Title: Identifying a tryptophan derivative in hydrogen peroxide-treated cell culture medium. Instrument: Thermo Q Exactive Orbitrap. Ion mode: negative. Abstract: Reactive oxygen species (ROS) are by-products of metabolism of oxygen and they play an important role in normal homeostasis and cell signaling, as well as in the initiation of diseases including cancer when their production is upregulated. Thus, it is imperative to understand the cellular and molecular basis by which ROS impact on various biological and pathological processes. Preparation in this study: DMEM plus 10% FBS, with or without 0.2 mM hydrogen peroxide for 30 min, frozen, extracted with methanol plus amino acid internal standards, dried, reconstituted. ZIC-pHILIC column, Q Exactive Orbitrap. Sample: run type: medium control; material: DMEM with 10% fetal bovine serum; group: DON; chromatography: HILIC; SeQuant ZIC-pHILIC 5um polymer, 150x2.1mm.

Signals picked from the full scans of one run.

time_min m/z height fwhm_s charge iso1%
24.75 100.984 3.5e7 40 1 1
24.75 166.956 1.9e7 35 1 2
24.75 144.974 1.7e7 28 1 2
24.75 202.952 1.6e6 30 - -
24.75 100.001 1.3e6 20 - -
24.75 250.940 1.1e6 33 - -
24.75 579.812 1.0e6 20 1 15
24.75 930.693 9.1e5 24 1 15
24.75 526.842 8.4e5 22 1 13
24.75 124.001 7.9e5 34 - -
24.75 162.997 7.4e5 16 - -
24.75 228.994 5.9e5 26 - -
24.75 334.922 4.1e5 33 - -
24.75 335.398 3.0e5 18 - -
24.75 156.954 2.5e5 16 - -
24.75 643.799 2.5e5 20 - -
24.75 335.006 2.5e5 26 - -
24.75 271.938 2.4e5 16 - -
24.75 291.895 2.2e5 40 - -
24.75 474.361 2.1e5 19 2 38
24.75 580.314 2.1e5 19 2 72
24.75 897.706 2.0e5 21 - -
24.75 337.897 2.0e5 12 - -
24.75 760.754 1.9e5 18 - -
24.75 747.790 1.9e5 14 - -
24.75 454.352 1.9e5 24 - -
24.75 732.094 1.9e5 10 - -
24.75 482.878 1.8e5 16 - -
24.75 877.711 1.8e5 22 - -
24.75 418.905 1.8e5 22 - -
24.75 661.835 1.8e5 19 - -
24.75 716.790 1.7e5 19 - -
24.78 165.972 5.1e5 20 - -
24.78 134.972 4.6e5 28 - -
24.78 101.003 4.1e5 35 - -
24.78 122.991 2.4e5 32 - -
24.78 166.995 1.8e5 32 - -
24.82 334.784 2.2e5 27 - -
24.85 162.921 7.5e5 27 - -
24.85 100.966 4.0e5 31 - -
